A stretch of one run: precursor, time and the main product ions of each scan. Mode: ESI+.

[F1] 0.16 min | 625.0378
331.9552 (24) 393.9707 (39) 413.9760 (25) 415.9724 (24) 455.9876 (36) 475.9932 (40) 477.9899 (61) 540.0067 (141) 541.0091 (37) 558.0152 (48) 622.0287 (1000) 623.0322 (344)

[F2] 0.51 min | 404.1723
103.0558 (47) 120.0810 (1000) 121.0834 (103) 131.0496 (77) 149.0594 (51) 166.0861 (308) 167.0893 (26) 195.0737 (40)

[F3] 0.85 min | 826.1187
146.0598 (27) 188.0702 (316) 189.0726 (38) 205.0965 (71) 622.0284 (1000) 623.0327 (113)

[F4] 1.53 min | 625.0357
331.9542 (22) 351.9591 (22) 393.9698 (36) 413.9756 (26) 455.9857 (34) 475.9933 (34) 477.9883 (49) 540.0066 (157) 541.0097 (34) 558.0179 (51) 622.0284 (1000) 623.0327 (362)

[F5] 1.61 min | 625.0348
393.9696 (32) 415.9701 (20) 455.9871 (33) 475.9942 (36) 477.9887 (51) 540.0058 (143) 541.0104 (36) 558.0156 (45) 622.0287 (1000) 623.0322 (329)

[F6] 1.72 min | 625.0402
393.9695 (38) 413.9764 (24) 415.9738 (20) 455.9874 (31) 475.9918 (30) 477.9890 (60) 540.0071 (143) 541.0090 (44) 558.0181 (47) 622.0291 (1000) 623.0324 (333)

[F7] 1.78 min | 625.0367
331.9532 (25) 393.9713 (42) 413.9762 (20) 415.9710 (24) 455.9872 (29) 475.9926 (36) 477.9879 (65) 540.0061 (136) 541.0073 (35) 558.0162 (51) 622.0284 (1000) 623.0318 (355)

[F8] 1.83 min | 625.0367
331.9520 (23) 393.9699 (34) 455.9867 (31) 475.9937 (44) 477.9895 (59) 540.0067 (157) 541.0092 (46) 558.0179 (61) 622.0286 (1000) 623.0323 (383)

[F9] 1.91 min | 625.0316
331.9541 (24) 393.9694 (35) 413.9767 (24) 415.9726 (23) 455.9862 (21) 475.9898 (31) 477.9891 (51) 540.0056 (139) 541.0081 (36) 558.0168 (48) 622.0284 (1000) 623.0311 (319)

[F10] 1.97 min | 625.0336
331.9534 (24) 393.9692 (33) 413.9755 (26) 415.9723 (26) 455.9872 (31) 475.9926 (34) 477.9890 (62) 540.0054 (156) 541.0072 (33) 558.0176 (50) 622.0286 (1000) 623.0319 (330)

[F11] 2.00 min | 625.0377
331.9529 (31) 393.9725 (35) 413.9784 (25) 455.9861 (39) 475.9929 (36) 477.9876 (67) 540.0062 (140) 541.0104 (39) 558.0170 (48) 622.0289 (1000) 623.0311 (369)

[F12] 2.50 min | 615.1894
139.0580 (32) 142.0545 (32) 155.0820 (31) 163.1244 (31) 217.1252 (24) 220.1472 (31) 229.0757 (30) 257.1129 (26) 264.0781 (31) 271.1277 (25) 279.0947 (38) 284.0622 (25) 301.0723 (252) 314.0956 (29) 337.1037 (1000) 337.1537 (47) 338.1077 (136) 352.1602 (26) 364.0950 (34) 366.0269 (25) 413.1628 (27) 425.5003 (23) 456.1530 (30) 493.2907 (31) 500.2469 (31) 518.1978 (28) 600.6333 (25)

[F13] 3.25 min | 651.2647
100.0786 (74) 122.0357 (59) 131.0446 (54) 136.0775 (67) 140.0714 (57) 220.0753 (52) 221.0916 (79) 231.1461 (53) 243.1087 (125) 251.0718 (52) 255.1402 (58) 258.1059 (65) 260.2116 (62) 261.1208 (267) 274.1291 (56) 285.1209 (75) 286.1419 (61) 303.1332 (695) 304.1351 (186) 305.1827 (64) 320.1361 (60) 321.1436 (1000) 322.1442 (174) 337.1027 (74) 341.1442 (105) 350.1086 (82) 357.1212 (61) 395.1382 (81) 396.1422 (67) 406.1752 (54) 499.1236 (62) 507.0706 (59) 552.1680 (52) 602.0320 (76) 622.0461 (84) 632.3049 (56)

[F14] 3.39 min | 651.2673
116.0752 (44) 129.1060 (47) 130.0641 (38) 136.0705 (57) 147.0641 (41) 155.0783 (51) 156.0762 (40) 166.0829 (44) 168.0912 (40) 178.0526 (42) 180.0735 (56) 187.1345 (44) 243.1152 (39) 247.0968 (41) 258.1082 (41) 261.1247 (201) 273.1325 (40) 275.1302 (65) 276.1493 (43) 303.1341 (624) 304.1416 (58) 308.0097 (54) 313.1179 (48) 319.1333 (92) 320.1330 (104) 321.1437 (1000) 322.1457 (138) 337.1046 (64) 381.0635 (42) 395.1808 (54) 523.2550 (43) 543.1064 (40) 544.2223 (43) 571.3135 (41) 614.3731 (38) 622.0204 (42)

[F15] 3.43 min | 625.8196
393.9697 (28) 456.9883 (26) 457.9869 (20) 475.9955 (30) 477.9897 (28) 478.9907 (47) 540.0116 (70) 541.0113 (123) 542.0106 (30) 559.0225 (21) 622.0292 (303) 623.0316 (1000) 624.0341 (259)

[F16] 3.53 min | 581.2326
153.0640 (23) 196.1125 (123) 197.1212 (25) 210.1274 (1000) 211.1304 (184) 215.1403 (21) 456.2761 (22)

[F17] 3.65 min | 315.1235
105.0377 (73) 107.0495 (233) 145.0643 (110) 149.0589 (130) 150.0611 (70) 155.0871 (76) 165.0695 (86) 173.0585 (335) 178.0806 (110) 179.0888 (252) 193.0986 (159) 196.0701 (64) 197.0919 (99) 202.0802 (72) 203.0838 (74) 207.0795 (162) 210.0673 (210) 221.0950 (310) 222.0957 (114) 223.0737 (63) 225.0874 (651) 226.0988 (100) 231.0760 (176) 234.0618 (71) 240.1047 (88) 249.0903 (896) 250.0947 (256) 254.0871 (101) 267.1002 (1000) 268.1057 (463) 269.1029 (82) 277.0849 (360) 278.0910 (87) 295.0957 (330) 296.0965 (85) 313.1296 (75)

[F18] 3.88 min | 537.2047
103.0586 (61) 115.0897 (59) 129.1015 (85) 130.0826 (91) 144.0840 (65) 175.1485 (59) 177.0414 (59) 180.0768 (98) 182.0957 (1000) 183.1024 (168) 193.1312 (60) 199.0612 (64) 227.1516 (69) 231.1725 (67) 244.9947 (76) 257.0340 (59) 261.0268 (60) 265.0500 (85) 283.2017 (59) 302.1480 (61) 318.7254 (59) 322.2364 (86) 323.0719 (64) 325.0484 (60) 326.0373 (66) 331.1569 (59) 336.1144 (60) 352.2531 (72) 424.1130 (59) 438.1923 (80) 445.0472 (67) 456.3161 (67) 501.3669 (151) 519.3804 (98) 535.3388 (61) 535.3907 (79)

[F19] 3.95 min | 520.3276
114.0550 (1000) 115.0577 (66) 196.1125 (22) 438.3017 (27) 456.3115 (29) 474.3203 (197) 475.3277 (43) 476.3267 (28) 517.3627 (42) 520.3260 (337)

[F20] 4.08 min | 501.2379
88.0412 (23) 114.0491 (30) 135.0552 (21) 136.0725 (30) 152.0739 (25) 153.0690 (27) 160.0660 (26) 164.0734 (29) 165.0814 (22) 169.0862 (21) 171.1164 (39) 183.1024 (22) 184.0742 (31) 184.1060 (38) 191.0352 (23) 196.1121 (1000) 197.1151 (201) 212.1064 (129) 213.1090 (25) 222.0087 (21) 229.1172 (45) 236.1453 (21) 237.1452 (32) 240.1334 (29) 249.0763 (32) 253.0785 (22) 265.1038 (31) 270.1147 (43) 272.1273 (35) 299.2071 (23) 306.0670 (22) 309.1980 (24) 353.2436 (22) 439.3026 (21) 483.1509 (26) 484.2835 (27)

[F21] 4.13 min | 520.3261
114.0544 (1000) 115.0594 (99) 120.1204 (84) 167.0365 (87) 170.0589 (61) 176.0721 (81) 177.0995 (56) 182.0948 (87) 188.0793 (57) 195.0141 (76) 196.1099 (269) 199.1289 (64) 200.1387 (63) 205.1259 (53) 209.1045 (56) 225.9849 (53) 234.1362 (74) 243.1297 (72) 245.1496 (60) 262.0340 (51) 273.1099 (53) 323.0909 (51) 325.0946 (56) 358.1404 (62) 370.1037 (69) 370.2071 (60) 391.6565 (60) 394.9591 (59) 409.0694 (61) 413.2055 (52) 419.1154 (62) 435.8796 (67) 463.1035 (54) 463.1291 (55) 499.7646 (53) 518.3529 (109)

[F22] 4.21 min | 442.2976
84.0824 (106) 86.0887 (27) 109.1020 (22) 134.0444 (25) 138.0909 (26) 145.1011 (29) 157.1032 (28) 173.1334 (26) 174.0972 (25) 179.0143 (28) 182.0920 (67) 182.9953 (23) 191.1023 (37) 196.1129 (26) 202.0471 (21) 221.0305 (21) 239.1547 (27) 241.0612 (23) 248.2037 (21) 259.0972 (21) 270.1163 (24) 281.1071 (23) 310.0695 (32) 343.1400 (21) 344.2909 (21) 348.4233 (32) 349.0789 (22) 353.2439 (60) 358.2378 (23) 371.2473 (36) 406.8197 (22) 408.1048 (23) 424.2842 (36) 425.3394 (22) 440.2754 (24) 442.2935 (1000)

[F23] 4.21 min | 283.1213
106.0698 (45) 118.0638 (33) 121.0317 (24) 121.0490 (23) 130.0620 (23) 152.0350 (21) 158.0974 (21) 162.0868 (35) 165.1068 (38) 167.0261 (39) 181.0848 (36) 183.1013 (25) 186.1243 (21) 195.1010 (33) 196.1115 (1000) 197.1151 (165) 198.1186 (25) 202.1133 (20) 210.1271 (224) 211.1337 (117) 212.1406 (41) 213.1123 (22) 221.1325 (22) 223.1208 (30) 232.1331 (44) 247.9975 (25) 260.1465 (27) 263.1776 (20)

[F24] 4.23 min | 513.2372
196.1106 (109) 210.1274 (1000) 211.1304 (135) 513.2448 (22)

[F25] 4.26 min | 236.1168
116.0503 (55) 130.0648 (27) 144.0453 (50) 146.0589 (44) 158.0610 (31) 165.0700 (201) 166.0754 (31) 167.0713 (47) 169.0934 (30) 170.0741 (22) 170.0993 (25) 172.0386 (94) 174.0524 (27) 180.0813 (67) 182.0956 (1000) 183.0999 (184) 184.1100 (44) 198.0672 (144)

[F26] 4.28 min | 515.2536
196.1110 (129) 210.0917 (83) 210.1274 (1000) 211.1300 (171) 212.1343 (24) 226.1221 (22)

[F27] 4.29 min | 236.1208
81.0352 (86) 98.0627 (91) 105.0348 (1000) 106.0339 (105) 128.0563 (62) 135.0483 (67) 144.0464 (161) 146.0647 (62) 152.0611 (62) 153.0751 (53) 157.0875 (66) 164.9861 (58) 165.0687 (351) 166.0697 (113) 169.0635 (102) 169.0871 (82) 172.0388 (302) 173.1140 (57) 180.0801 (109) 182.0956 (831) 183.0978 (207) 188.0369 (54) 195.1452 (71) 198.0693 (71) 202.1336 (59) 220.0498 (67)

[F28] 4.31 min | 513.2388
182.0951 (31) 196.1139 (108) 197.1155 (34) 210.0922 (56) 210.1275 (1000) 211.1320 (166) 226.1172 (38) 413.2622 (26)

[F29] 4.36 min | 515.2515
196.1124 (214) 197.1141 (37) 210.0913 (225) 210.1274 (1000) 211.0942 (31) 211.1304 (189) 226.1216 (72) 515.2546 (72)

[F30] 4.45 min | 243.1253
147.0472 (29) 162.0528 (24) 163.0608 (33) 165.0673 (27) 180.0792 (46) 181.0871 (64) 182.0954 (1000) 183.0994 (142) 184.1071 (23) 190.0488 (23) 196.1129 (335) 197.1170 (86)

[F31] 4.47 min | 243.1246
81.0719 (23) 85.0287 (21) 99.0739 (22) 130.0658 (29) 145.0524 (23) 148.0614 (21) 154.0673 (21) 158.0625 (36) 165.0738 (28) 168.0524 (31) 169.0867 (27) 180.0815 (21) 181.0865 (25) 182.0966 (1000) 183.1026 (131) 196.1110 (281) 197.1165 (94) 216.0626 (24)

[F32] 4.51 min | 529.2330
91.0585 (30) 110.0737 (35) 142.9350 (114) 145.0303 (26) 177.1670 (24) 181.1312 (27) 182.0952 (274) 183.0852 (73) 196.1105 (30) 201.1156 (30) 224.1059 (1000) 225.1103 (152) 234.9337 (25) 236.1024 (24) 240.1366 (29) 249.0350 (32) 257.9337 (33) 300.1197 (32) 325.1337 (25) 340.8780 (26) 342.1376 (30) 343.0454 (29) 347.0519 (30) 383.1905 (28) 400.1638 (26) 403.1915 (28) 411.2480 (72) 412.0813 (29) 412.2515 (26) 416.2019 (25) 438.2868 (28) 446.2198 (26) 447.6778 (33) 491.1964 (29) 500.2628 (24) 527.3044 (96)

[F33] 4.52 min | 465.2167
139.0476 (29) 182.0975 (253) 183.1005 (62) 196.1112 (1000) 197.1154 (162) 236.1066 (26) 237.1098 (29) 271.2174 (21) 465.2163 (49)

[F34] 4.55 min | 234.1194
90.0458 (51) 91.0496 (211) 106.0713 (65) 109.0620 (54) 116.0508 (45) 117.0579 (74) 128.0504 (61) 144.0463 (142) 154.0752 (95) 158.0628 (60) 165.0663 (84) 166.0751 (47) 169.0902 (55) 170.0980 (93) 171.0599 (51) 172.0369 (96) 180.0796 (157) 181.0802 (49) 182.0956 (1000) 183.0676 (50) 183.0997 (180) 184.9424 (53) 185.1058 (54) 195.1019 (108) 196.1115 (808) 196.1861 (48) 197.1199 (160) 199.0995 (104) 201.0743 (47) 209.1157 (59) 211.1001 (63)

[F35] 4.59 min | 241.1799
79.0553 (27) 81.0713 (23) 83.1002 (21) 91.0482 (126) 93.0743 (22) 105.0694 (29) 114.0315 (24) 116.0504 (40) 131.0510 (36) 135.0638 (26) 139.0570 (25) 143.0765 (36) 144.0416 (97) 152.0605 (34) 153.0700 (23) 154.0753 (96) 163.0592 (42) 164.0699 (35) 165.0737 (37) 166.0747 (24) 167.0720 (36) 169.0841 (57) 172.0391 (90) 180.0834 (72) 181.0875 (99) 182.0963 (1000) 183.0999 (179) 184.1069 (47) 195.1008 (33) 196.1121 (793) 196.1733 (21) 197.1188 (109) 198.1224 (22) 199.1025 (46) 216.0591 (24) 218.0791 (24)

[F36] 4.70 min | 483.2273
97.0858 (21) 181.0876 (37) 182.0963 (33) 194.0939 (42) 196.1119 (1000) 197.1152 (206) 212.1050 (28) 254.1176 (37) 300.1263 (39) 411.2169 (26) 429.2312 (54) 430.2341 (36) 447.2412 (148) 447.5088 (22) 448.2435 (47) 465.2455 (46) 466.2677 (23)

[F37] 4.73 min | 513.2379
182.0960 (297) 183.0811 (65) 183.1007 (52) 210.1270 (57) 224.1063 (1000) 225.1102 (153) 226.1112 (20)

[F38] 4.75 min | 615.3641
114.0900 (77) 121.1033 (71) 129.0980 (69) 141.0710 (107) 149.0630 (90) 158.1056 (75) 164.0636 (80) 176.0764 (69) 182.0334 (77) 182.0929 (248) 191.1778 (90) 196.1080 (168) 210.0926 (156) 210.1306 (116) 245.1462 (71) 273.1606 (69) 273.1940 (75) 275.1080 (65) 292.1071 (75) 303.0439 (65) 312.1542 (65) 333.1802 (87) 345.1510 (89) 359.1863 (97) 376.9752 (71) 400.0768 (64) 423.1835 (65) 447.0472 (65) 487.1839 (74) 517.1957 (65) 518.0620 (77) 571.3654 (143) 573.1797 (117) 594.6818 (81) 598.2782 (71) 615.3616 (1000)

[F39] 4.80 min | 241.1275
98.0571 (133) 105.0688 (65) 119.0842 (77) 120.0527 (64) 120.0883 (59) 123.0611 (51) 131.0753 (48) 155.0696 (54) 155.0883 (65) 165.0689 (74) 166.0576 (57) 181.0857 (63) 182.1000 (137) 183.1001 (83) 188.0320 (127) 196.1105 (1000) 197.1182 (91) 210.1278 (278) 211.1335 (60) 212.1093 (65)

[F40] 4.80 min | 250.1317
98.0565 (238) 116.0479 (31) 144.0429 (30) 163.0627 (25) 165.0696 (46) 166.0775 (24) 167.0826 (21) 172.0380 (74) 181.0873 (45) 183.1057 (28) 194.0944 (32) 195.1025 (31) 196.1116 (1000) 197.1149 (173) 209.1194 (27) 210.1263 (273) 211.1313 (86) 213.1125 (59)

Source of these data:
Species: Mus musculus
Mass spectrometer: impact
Study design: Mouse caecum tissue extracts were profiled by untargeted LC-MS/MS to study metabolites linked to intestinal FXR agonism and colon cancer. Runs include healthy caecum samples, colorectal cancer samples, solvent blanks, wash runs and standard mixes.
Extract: methanol-water (1:1)
Method: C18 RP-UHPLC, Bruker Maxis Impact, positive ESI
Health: healthy
Material: caecum tissue
Study: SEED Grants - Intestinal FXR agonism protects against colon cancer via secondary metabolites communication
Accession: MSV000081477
